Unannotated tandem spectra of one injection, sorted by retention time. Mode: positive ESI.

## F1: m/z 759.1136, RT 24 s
121.065 / 42%
122.067 / 4%
138.092 / 11%
622.027 / 100%
623.033 / 13%
624.042 / 5%

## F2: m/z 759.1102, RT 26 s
121.066 / 49%
122.069 / 4%
138.091 / 10%
540.004 / 4%
622.027 / 100%
623.031 / 19%

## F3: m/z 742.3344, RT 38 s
126.056 / 31%
138.054 / 34%
144.066 / 33%
145.071 / 13%
152.059 / 7%
168.067 / 34%
186.077 / 82%
187.083 / 13%
189.086 / 20%
189.123 / 30%
204.088 / 100%
205.091 / 16%
270.146 / 30%
271.148 / 9%
288.154 / 9%
289.159 / 7%
290.173 / 5%
359.188 / 10%
366.138 / 45%
367.147 / 11%
377.204 / 26%
378.199 / 6%

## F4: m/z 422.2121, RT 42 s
97.031 / 25%
116.070 / 13%
126.056 / 62%
128.105 / 16%
138.055 / 48%
144.067 / 100%
153.101 / 12%
158.094 / 31%
168.066 / 15%
173.129 / 69%
174.134 / 11%
175.118 / 28%
186.076 / 24%
187.146 / 13%
189.089 / 15%
201.124 / 19%
204.089 / 16%
215.118 / 17%
216.129 / 11%
241.107 / 13%
259.140 / 41%
276.161 / 12%

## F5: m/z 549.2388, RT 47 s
84.047 / 16%
96.045 / 20%
98.059 / 28%
116.070 / 15%
126.056 / 100%
138.055 / 57%
144.067 / 87%
168.067 / 17%
171.077 / 28%
181.094 / 15%
186.076 / 64%
199.107 / 17%
200.140 / 45%
204.085 / 39%
209.093 / 31%
217.118 / 95%
265.118 / 15%
307.152 / 16%
310.138 / 18%
361.148 / 22%
480.207 / 20%
516.229 / 26%

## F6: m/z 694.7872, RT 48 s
121.027 / 35%
126.056 / 23%
138.054 / 24%
144.064 / 30%
167.034 / 39%
168.064 / 23%
186.076 / 33%
196.062 / 22%
197.043 / 25%
199.106 / 30%
204.086 / 65%
214.071 / 22%
217.119 / 96%
256.085 / 38%
272.124 / 23%
274.092 / 100%
292.105 / 28%
480.211 / 25%
498.223 / 43%
516.230 / 43%
517.239 / 24%
622.029 / 31%

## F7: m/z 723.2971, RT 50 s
126.055 / 64%
127.042 / 17%
138.057 / 36%
144.067 / 29%
167.033 / 17%
168.064 / 26%
179.032 / 21%
186.076 / 42%
187.077 / 20%
196.057 / 20%
197.045 / 42%
199.107 / 38%
204.089 / 100%
217.119 / 26%
256.082 / 21%
274.093 / 76%
292.107 / 20%
366.136 / 28%
537.231 / 29%
555.242 / 37%
573.251 / 29%
603.295 / 54%

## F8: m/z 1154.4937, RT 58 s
126.058 / 15%
186.076 / 32%
199.112 / 14%
200.104 / 13%
204.086 / 50%
217.122 / 28%
318.172 / 18%
366.139 / 49%
385.167 / 19%
511.208 / 14%
538.227 / 16%
555.239 / 58%
556.237 / 30%
573.250 / 70%
574.248 / 25%
575.250 / 14%
603.302 / 81%
604.302 / 29%
789.365 / 100%
790.358 / 21%
992.438 / 20%
1154.490 / 52%

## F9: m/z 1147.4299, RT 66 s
126.058 / 15%
138.054 / 27%
144.067 / 7%
168.068 / 8%
169.072 / 6%
186.076 / 18%
187.077 / 8%
204.087 / 100%
205.087 / 7%
292.100 / 7%
328.110 / 7%
366.140 / 22%
496.186 / 6%
513.176 / 7%
535.228 / 7%
690.244 / 11%
755.298 / 6%
852.285 / 6%
858.317 / 6%
950.360 / 6%
1059.373 / 6%
1077.401 / 8%

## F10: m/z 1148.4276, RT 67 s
126.058 / 20%
138.054 / 20%
163.063 / 16%
168.067 / 13%
179.033 / 6%
186.077 / 28%
198.036 / 7%
204.049 / 7%
204.087 / 100%
205.091 / 9%
221.107 / 6%
366.139 / 20%
422.195 / 7%
528.184 / 7%
690.235 / 10%
755.294 / 9%
853.323 / 7%
857.300 / 9%
874.340 / 10%
901.225 / 7%
1077.428 / 7%
1078.385 / 8%

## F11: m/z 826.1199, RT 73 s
186.075 / 3%
188.071 / 41%
189.075 / 5%
204.087 / 4%
205.098 / 10%
206.098 / 4%
622.027 / 100%
623.029 / 14%

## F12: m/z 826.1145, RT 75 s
131.070 / 4%
144.065 / 3%
146.061 / 5%
188.072 / 57%
189.076 / 4%
204.091 / 4%
205.098 / 21%
206.099 / 4%
622.028 / 100%
623.033 / 9%
624.024 / 3%

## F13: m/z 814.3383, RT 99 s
104.053 / 10%
126.055 / 43%
127.039 / 7%
138.053 / 18%
144.067 / 30%
168.065 / 16%
175.116 / 7%
185.092 / 11%
186.077 / 100%
187.081 / 10%
203.105 / 19%
204.088 / 84%
205.096 / 21%
247.110 / 31%
271.111 / 7%
316.133 / 44%
317.133 / 7%
334.143 / 22%
366.140 / 60%
368.152 / 9%
449.206 / 17%
450.209 / 8%

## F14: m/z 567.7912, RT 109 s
96.046 / 26%
97.029 / 25%
98.061 / 25%
120.085 / 21%
126.055 / 100%
136.077 / 39%
138.054 / 93%
144.067 / 85%
168.066 / 42%
183.149 / 29%
186.077 / 76%
195.089 / 24%
195.114 / 27%
204.086 / 90%
211.146 / 46%
212.108 / 20%
230.113 / 27%
235.148 / 30%
263.132 / 21%
294.158 / 26%
308.195 / 35%
323.195 / 42%

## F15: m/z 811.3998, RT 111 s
126.055 / 34%
138.055 / 28%
144.066 / 15%
167.034 / 24%
168.066 / 16%
179.034 / 13%
183.151 / 12%
186.077 / 35%
196.061 / 11%
197.044 / 27%
204.088 / 79%
215.055 / 19%
215.139 / 21%
256.083 / 14%
274.091 / 100%
275.095 / 13%
292.102 / 25%
409.248 / 11%
638.354 / 11%
733.426 / 12%
751.434 / 27%
752.438 / 16%

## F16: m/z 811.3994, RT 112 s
121.029 / 15%
126.055 / 16%
138.056 / 15%
144.065 / 14%
167.034 / 23%
178.050 / 13%
186.077 / 40%
197.045 / 24%
204.087 / 55%
211.146 / 17%
215.056 / 12%
215.140 / 22%
256.083 / 18%
274.092 / 100%
275.098 / 20%
292.100 / 29%
308.197 / 13%
366.139 / 11%
522.334 / 12%
650.383 / 11%
751.432 / 29%
752.434 / 11%

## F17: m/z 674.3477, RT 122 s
86.097 / 22%
136.077 / 17%
137.061 / 18%
139.071 / 16%
171.114 / 18%
177.062 / 15%
180.103 / 23%
183.150 / 16%
185.167 / 16%
186.087 / 23%
187.106 / 32%
201.121 / 23%
215.111 / 19%
227.171 / 20%
228.132 / 18%
229.154 / 100%
230.157 / 35%
235.107 / 31%
300.155 / 21%
308.164 / 18%
311.174 / 20%
330.197 / 21%

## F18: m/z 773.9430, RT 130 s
126.022 / 53%
159.119 / 9%
208.065 / 8%
229.159 / 5%
335.239 / 8%
337.251 / 28%
338.255 / 11%
353.247 / 8%
354.251 / 5%
355.263 / 24%
356.265 / 8%
450.264 / 7%
462.266 / 62%
463.267 / 25%
478.261 / 21%
479.265 / 7%
480.276 / 100%
481.278 / 39%
482.279 / 10%
496.271 / 13%
497.273 / 6%
498.284 / 15%

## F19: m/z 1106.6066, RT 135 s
343.166 / 27%
344.169 / 7%
462.267 / 9%
464.217 / 4%
466.230 / 4%
467.240 / 7%
468.245 / 3%
480.275 / 10%
498.288 / 5%
589.300 / 64%
590.303 / 23%
591.316 / 100%
592.318 / 39%
593.328 / 33%
594.334 / 10%

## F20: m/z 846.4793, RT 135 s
126.022 / 4%
159.118 / 3%
208.065 / 4%
213.166 / 3%
227.143 / 4%
267.175 / 9%
285.186 / 3%
313.180 / 4%
319.244 / 5%
331.190 / 4%
337.252 / 31%
338.255 / 5%
352.159 / 4%
368.191 / 3%
462.266 / 100%
463.268 / 25%
464.273 / 8%
478.255 / 4%
480.277 / 33%
481.279 / 8%
482.277 / 7%
498.288 / 10%

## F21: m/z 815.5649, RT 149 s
159.118 / 7%
335.237 / 4%
337.253 / 12%
353.248 / 17%
354.251 / 4%
355.264 / 100%
356.267 / 15%
371.259 / 13%
372.261 / 3%
373.275 / 79%
374.278 / 14%
389.268 / 9%
391.284 / 22%
392.287 / 4%
407.279 / 4%

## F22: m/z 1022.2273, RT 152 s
159.117 / 5%
337.252 / 12%
338.258 / 4%
355.263 / 83%
356.267 / 25%
357.271 / 3%
371.259 / 3%
373.273 / 100%
374.276 / 27%
375.280 / 5%
389.271 / 3%
391.284 / 66%
392.287 / 19%
407.280 / 5%
817.583 / 4%
818.578 / 3%

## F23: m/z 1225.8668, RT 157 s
355.264 / 35%
356.267 / 10%
373.275 / 100%
374.278 / 23%
391.284 / 6%
799.571 / 5%
817.581 / 18%
818.583 / 8%

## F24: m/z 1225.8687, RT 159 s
355.264 / 46%
356.267 / 13%
373.274 / 100%
374.277 / 24%
375.281 / 4%
391.284 / 6%
799.568 / 8%
800.572 / 3%
817.580 / 19%
818.583 / 10%
819.586 / 3%

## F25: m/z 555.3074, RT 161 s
85.029 / 24%
91.051 / 16%
119.085 / 13%
122.029 / 19%
123.120 / 17%
130.086 / 23%
133.102 / 14%
144.103 / 24%
147.120 / 14%
151.077 / 16%
165.089 / 15%
183.070 / 19%
189.166 / 20%
215.145 / 14%
222.080 / 15%
231.176 / 13%
274.118 / 21%
333.206 / 28%
394.265 / 14%
502.294 / 13%
504.311 / 15%
555.310 / 100%

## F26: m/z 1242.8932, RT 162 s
204.089 / 8%
355.262 / 42%
356.266 / 29%
373.273 / 100%
374.207 / 10%
374.279 / 52%
391.283 / 15%
424.211 / 9%
424.305 / 7%
426.262 / 6%
426.321 / 80%
427.324 / 35%
429.253 / 7%
431.273 / 16%
486.265 / 6%
622.037 / 8%
799.573 / 13%
800.570 / 8%
817.586 / 50%
818.579 / 24%
819.579 / 7%
1230.038 / 7%

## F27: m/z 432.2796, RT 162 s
95.085 / 23%
105.056 / 20%
110.069 / 23%
113.064 / 18%
119.086 / 23%
133.097 / 28%
145.103 / 53%
149.137 / 20%
159.064 / 24%
159.116 / 21%
161.132 / 22%
169.103 / 19%
171.115 / 24%
181.111 / 21%
201.160 / 20%
209.145 / 21%
213.165 / 18%
215.183 / 30%
225.168 / 20%
293.250 / 19%
325.220 / 18%
432.277 / 100%

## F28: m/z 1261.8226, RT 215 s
104.107 / 38%
105.110 / 3%
459.248 / 22%
460.251 / 6%
496.340 / 10%
510.352 / 6%
518.321 / 100%
519.238 / 3%
519.325 / 25%
520.325 / 4%
762.981 / 4%
1010.649 / 3%
1011.140 / 5%
1013.653 / 29%
1014.656 / 18%
1015.655 / 5%

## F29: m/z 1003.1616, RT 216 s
86.097 / 3%
104.108 / 34%
184.074 / 35%
185.076 / 5%
258.113 / 4%
459.248 / 43%
460.250 / 5%
478.329 / 11%
496.339 / 100%
497.342 / 26%
498.346 / 4%
508.339 / 7%
510.354 / 8%
518.322 / 67%
519.323 / 23%
521.335 / 3%
991.674 / 11%
992.678 / 9%
1003.159 / 4%

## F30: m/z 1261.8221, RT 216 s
104.107 / 29%
105.110 / 3%
184.076 / 6%
459.246 / 24%
460.249 / 3%
496.336 / 8%
497.346 / 4%
510.356 / 6%
518.321 / 100%
519.322 / 21%
520.326 / 4%
1010.662 / 5%
1011.645 / 3%
1013.652 / 33%
1014.574 / 4%
1014.656 / 17%
1015.656 / 7%

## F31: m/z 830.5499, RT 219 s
104.107 / 31%
105.110 / 8%
146.980 / 4%
184.072 / 4%
313.278 / 4%
315.196 / 3%
459.175 / 4%
459.249 / 72%
460.251 / 22%
461.255 / 5%
518.320 / 100%
519.322 / 27%

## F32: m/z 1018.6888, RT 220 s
104.107 / 19%
184.075 / 100%
185.077 / 9%
459.247 / 10%
460.253 / 7%
461.257 / 3%
478.326 / 6%
496.338 / 41%
497.341 / 14%
498.346 / 4%
518.320 / 19%
519.324 / 15%
520.331 / 4%
522.355 / 33%
523.358 / 11%
544.341 / 7%
1013.645 / 4%
1018.693 / 5%

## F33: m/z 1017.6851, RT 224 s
104.106 / 23%
105.110 / 5%
184.074 / 68%
185.079 / 7%
313.272 / 5%
459.243 / 11%
478.326 / 9%
485.261 / 13%
486.274 / 4%
496.338 / 84%
497.341 / 22%
504.339 / 5%
518.322 / 20%
519.327 / 12%
520.324 / 5%
522.275 / 5%
522.353 / 100%
523.358 / 19%
524.364 / 14%
544.337 / 22%
545.334 / 7%
1017.687 / 26%

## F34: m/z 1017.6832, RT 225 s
104.108 / 59%
146.982 / 8%
184.074 / 95%
185.077 / 9%
258.116 / 10%
339.286 / 6%
459.250 / 15%
460.251 / 5%
478.327 / 9%
485.261 / 13%
496.339 / 93%
497.343 / 19%
498.349 / 6%
504.341 / 9%
505.332 / 6%
518.323 / 22%
522.354 / 100%
523.357 / 24%
524.358 / 14%
544.335 / 26%
545.336 / 8%
1017.690 / 14%

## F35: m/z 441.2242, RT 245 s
121.101 / 8%
135.077 / 7%
135.118 / 5%
140.070 / 7%
158.096 / 6%
160.121 / 5%
165.093 / 5%
169.025 / 10%
175.112 / 7%
199.090 / 5%
225.169 / 5%
233.153 / 5%
258.080 / 6%
266.196 / 6%
267.106 / 4%
286.192 / 4%
313.275 / 7%
314.276 / 6%
426.199 / 8%
433.197 / 6%
439.361 / 6%
441.224 / 100%

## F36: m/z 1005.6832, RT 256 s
104.107 / 12%
184.075 / 28%
185.079 / 7%
341.304 / 3%
487.281 / 8%
506.358 / 5%
507.366 / 5%
524.369 / 100%
525.375 / 30%
526.374 / 6%
546.350 / 19%
547.354 / 4%
548.372 / 3%

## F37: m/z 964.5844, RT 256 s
86.091 / 4%
104.107 / 43%
105.113 / 4%
133.089 / 4%
183.214 / 4%
184.077 / 7%
341.245 / 4%
341.299 / 12%
342.307 / 4%
464.312 / 4%
482.325 / 4%
487.124 / 4%
487.278 / 56%
488.281 / 24%
524.368 / 9%
525.379 / 9%
526.377 / 4%
527.370 / 4%
546.351 / 100%
547.354 / 40%
548.309 / 5%
548.357 / 8%

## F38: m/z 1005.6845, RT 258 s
104.106 / 24%
184.074 / 36%
487.283 / 8%
488.278 / 3%
506.286 / 4%
506.353 / 6%
524.369 / 100%
525.374 / 32%
526.368 / 5%
546.349 / 27%
547.347 / 7%

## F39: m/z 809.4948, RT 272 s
184.073 / 18%
199.140 / 21%
227.140 / 69%
255.133 / 29%
256.139 / 14%
270.183 / 16%
312.193 / 15%
326.208 / 100%
355.235 / 17%
368.219 / 33%
369.221 / 17%
397.249 / 16%
411.260 / 95%
412.263 / 16%
425.261 / 16%
453.268 / 14%
467.288 / 58%
468.290 / 26%
566.357 / 32%
567.357 / 16%
651.406 / 30%
736.466 / 15%

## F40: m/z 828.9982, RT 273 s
185.133 / 18%
199.148 / 24%
227.140 / 26%
255.137 / 30%
326.207 / 56%
327.210 / 15%
368.219 / 30%
411.259 / 48%
412.260 / 19%
467.288 / 100%
468.287 / 31%
566.352 / 17%
567.352 / 26%
637.407 / 15%
651.404 / 33%
652.412 / 15%
722.442 / 29%
736.461 / 40%
819.462 / 64%
820.457 / 24%
821.501 / 22%
822.507 / 17%

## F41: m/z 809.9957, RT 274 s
86.060 / 14%
227.141 / 34%
255.137 / 24%
312.186 / 14%
326.208 / 100%
327.208 / 28%
368.221 / 29%
411.262 / 56%
412.255 / 21%
425.281 / 16%
453.276 / 16%
454.273 / 12%
467.282 / 36%
496.308 / 14%
510.337 / 14%
525.315 / 14%
552.346 / 17%
566.352 / 16%
581.367 / 13%
637.375 / 14%
722.448 / 18%
807.480 / 14%

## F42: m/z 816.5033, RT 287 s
184.072 / 17%
199.143 / 18%
227.141 / 21%
255.135 / 33%
270.184 / 10%
312.192 / 11%
326.209 / 100%
327.209 / 19%
368.216 / 30%
369.251 / 17%
411.261 / 73%
412.260 / 18%
425.273 / 14%
467.286 / 50%
468.288 / 17%
510.326 / 20%
566.355 / 13%
623.368 / 11%
651.407 / 31%
652.406 / 12%
722.441 / 11%
736.458 / 17%

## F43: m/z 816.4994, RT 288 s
184.074 / 13%
199.146 / 15%
227.139 / 39%
255.134 / 20%
270.182 / 13%
326.208 / 100%
327.210 / 24%
368.219 / 32%
369.249 / 19%
370.253 / 9%
411.258 / 79%
412.263 / 17%
425.277 / 15%
467.286 / 52%
468.292 / 17%
510.327 / 14%
566.354 / 19%
595.372 / 14%
651.410 / 26%
722.435 / 11%
736.463 / 17%
737.456 / 11%

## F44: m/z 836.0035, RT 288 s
142.084 / 15%
199.146 / 29%
227.140 / 17%
255.136 / 47%
312.196 / 16%
326.207 / 100%
327.213 / 24%
368.220 / 41%
369.231 / 16%
387.229 / 16%
411.260 / 73%
412.262 / 27%
425.274 / 18%
467.285 / 87%
468.287 / 40%
510.329 / 21%
566.354 / 29%
651.404 / 54%
722.437 / 18%
736.460 / 38%
819.458 / 63%
820.460 / 45%

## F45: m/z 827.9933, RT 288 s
227.136 / 30%
255.135 / 31%
326.208 / 100%
327.215 / 22%
368.219 / 37%
411.257 / 58%
412.258 / 21%
425.273 / 13%
467.287 / 80%
468.291 / 28%
510.325 / 15%
566.358 / 33%
567.356 / 21%
595.384 / 17%
651.405 / 29%
652.413 / 38%
722.441 / 13%
736.455 / 34%
737.466 / 14%
819.453 / 47%
820.451 / 26%
821.459 / 13%

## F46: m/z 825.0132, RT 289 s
185.128 / 13%
199.145 / 21%
227.136 / 39%
255.132 / 35%
326.207 / 100%
327.209 / 12%
368.215 / 42%
411.260 / 67%
412.260 / 17%
425.277 / 14%
467.286 / 73%
468.294 / 20%
510.325 / 24%
566.354 / 28%
567.350 / 14%
595.381 / 12%
651.408 / 49%
652.410 / 16%
722.437 / 12%
736.463 / 30%
819.463 / 31%
820.459 / 10%

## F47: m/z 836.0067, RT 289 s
199.143 / 23%
227.140 / 24%
255.136 / 34%
256.140 / 18%
312.196 / 19%
326.207 / 100%
327.212 / 27%
368.219 / 55%
411.260 / 65%
467.284 / 95%
468.291 / 43%
510.330 / 24%
566.355 / 35%
634.873 / 23%
651.405 / 63%
652.406 / 18%
736.462 / 47%
737.461 / 22%
744.428 / 17%
819.458 / 70%
820.462 / 24%
821.461 / 20%

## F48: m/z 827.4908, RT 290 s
199.145 / 52%
213.127 / 24%
227.141 / 29%
255.134 / 56%
326.208 / 100%
327.213 / 33%
368.217 / 40%
369.216 / 21%
411.259 / 98%
412.261 / 36%
425.277 / 29%
467.285 / 99%
468.290 / 28%
510.325 / 25%
566.357 / 28%
567.361 / 23%
595.375 / 20%
651.401 / 64%
652.409 / 24%
736.460 / 39%
819.457 / 54%
820.460 / 43%

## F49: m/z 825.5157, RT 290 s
184.073 / 16%
199.143 / 33%
213.125 / 15%
227.138 / 29%
255.134 / 54%
270.188 / 15%
298.177 / 15%
326.207 / 100%
327.208 / 17%
368.218 / 37%
411.258 / 84%
425.274 / 23%
467.286 / 84%
468.285 / 41%
510.329 / 26%
566.350 / 18%
595.369 / 16%
651.404 / 49%
652.409 / 34%
736.458 / 27%
819.460 / 48%
820.454 / 33%

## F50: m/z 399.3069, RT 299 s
107.081 / 8%
124.045 / 8%
128.069 / 6%
132.057 / 8%
145.096 / 7%
160.119 / 8%
163.016 / 7%
165.087 / 7%
169.005 / 7%
174.093 / 7%
184.078 / 7%
188.109 / 9%
202.123 / 11%
215.190 / 10%
228.140 / 8%
309.144 / 7%
332.169 / 8%
347.174 / 12%
358.166 / 9%
361.196 / 7%
373.189 / 17%
399.307 / 100%

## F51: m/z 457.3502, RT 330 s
119.061 / 9%
132.085 / 9%
135.117 / 9%
149.137 / 11%
150.139 / 8%
151.138 / 8%
159.079 / 8%
161.132 / 8%
163.149 / 8%
165.091 / 11%
173.133 / 8%
179.076 / 17%
191.147 / 13%
201.122 / 8%
203.144 / 8%
231.141 / 14%
255.210 / 8%
261.119 / 8%
262.150 / 8%
341.286 / 9%
419.326 / 8%
457.349 / 100%

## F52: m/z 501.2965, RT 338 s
138.063 / 8%
151.087 / 6%
177.057 / 7%
201.131 / 7%
239.188 / 5%
307.246 / 5%
311.864 / 6%
319.147 / 6%
321.273 / 4%
324.287 / 5%
399.228 / 7%
407.330 / 8%
427.225 / 7%
427.389 / 6%
474.563 / 5%
481.329 / 6%
483.353 / 7%
498.363 / 4%
499.193 / 5%
499.339 / 95%
501.295 / 100%

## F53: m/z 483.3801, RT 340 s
103.017 / 4%
108.003 / 4%
122.070 / 5%
129.956 / 4%
137.063 / 4%
137.135 / 4%
161.143 / 4%
165.091 / 24%
166.097 / 9%
171.119 / 5%
184.069 / 4%
203.030 / 4%
243.137 / 6%
259.240 / 4%
321.275 / 5%
341.312 / 5%
348.657 / 4%
418.042 / 4%
451.240 / 5%
481.324 / 4%
481.377 / 5%
483.379 / 100%

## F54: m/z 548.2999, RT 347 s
103.051 / 6%
104.103 / 7%
105.111 / 8%
112.100 / 6%
117.099 / 7%
119.085 / 100%
120.089 / 10%
123.080 / 9%
133.066 / 21%
134.068 / 8%
135.081 / 19%
171.121 / 8%
177.103 / 7%
199.108 / 8%
235.170 / 6%
263.126 / 17%
264.136 / 12%
342.240 / 7%
348.252 / 6%
397.206 / 6%
439.098 / 7%
510.194 / 6%

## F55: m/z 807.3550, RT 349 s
96.056 / 6%
135.043 / 22%
136.046 / 12%
146.982 / 16%
155.148 / 7%
184.073 / 31%
185.077 / 7%
203.106 / 7%
247.094 / 100%
248.096 / 14%
249.102 / 7%
359.147 / 59%
360.149 / 21%
471.198 / 49%
472.207 / 8%
473.215 / 6%
583.252 / 19%
584.250 / 11%
625.507 / 6%
695.300 / 13%
749.511 / 9%
807.355 / 42%

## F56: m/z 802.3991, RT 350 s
95.036 / 4%
113.060 / 45%
114.056 / 4%
115.065 / 4%
124.997 / 6%
135.041 / 6%
146.979 / 6%
161.095 / 4%
179.110 / 5%
184.075 / 100%
185.080 / 10%
189.069 / 4%
189.094 / 7%
207.102 / 13%
225.120 / 8%
247.096 / 6%
312.286 / 5%
359.147 / 8%
471.198 / 5%
583.252 / 6%
615.469 / 4%
681.467 / 4%

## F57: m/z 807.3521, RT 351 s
114.065 / 11%
125.001 / 9%
135.042 / 34%
136.051 / 9%
146.984 / 11%
184.075 / 62%
247.095 / 100%
248.094 / 16%
252.272 / 10%
286.033 / 9%
359.146 / 83%
360.152 / 33%
471.196 / 69%
472.202 / 9%
480.275 / 9%
485.354 / 10%
583.250 / 19%
624.581 / 10%
625.524 / 9%
695.298 / 9%
749.500 / 9%
807.349 / 34%

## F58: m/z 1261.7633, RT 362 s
84.041 / 5%
127.042 / 5%
138.059 / 10%
144.069 / 5%
146.984 / 6%
168.066 / 20%
169.064 / 5%
184.077 / 5%
186.077 / 29%
204.088 / 59%
205.092 / 12%
366.094 / 11%
366.140 / 100%
367.141 / 11%
368.145 / 11%
572.531 / 6%
573.547 / 5%
654.414 / 5%
807.418 / 5%
837.634 / 5%
1038.083 / 5%
1259.890 / 8%

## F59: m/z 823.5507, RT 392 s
81.068 / 3%
83.089 / 2%
127.116 / 2%
147.117 / 3%
183.138 / 2%
184.073 / 12%
184.145 / 3%
223.129 / 7%
241.142 / 9%
305.979 / 2%
307.148 / 4%
379.286 / 3%
405.263 / 15%
406.259 / 5%
441.282 / 30%
442.285 / 10%
507.295 / 3%
605.406 / 23%
606.407 / 11%
641.419 / 3%
821.545 / 4%
823.551 / 100%

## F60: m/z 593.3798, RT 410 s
105.068 / 5%
135.115 / 6%
144.079 / 4%
173.138 / 5%
175.150 / 8%
188.161 / 6%
193.185 / 5%
201.168 / 6%
205.195 / 5%
222.198 / 4%
225.153 / 5%
236.232 / 6%
243.218 / 5%
263.199 / 4%
264.269 / 7%
269.221 / 7%
283.255 / 4%
301.155 / 7%
340.298 / 5%
451.362 / 7%
473.334 / 6%
593.378 / 100%

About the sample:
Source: Mus musculus
MS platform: impact
Sample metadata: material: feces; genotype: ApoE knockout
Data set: ApoE-Knockout Mice Hypoxia Antibiotics
Tags: Fecal, Mouse, Hypoxia
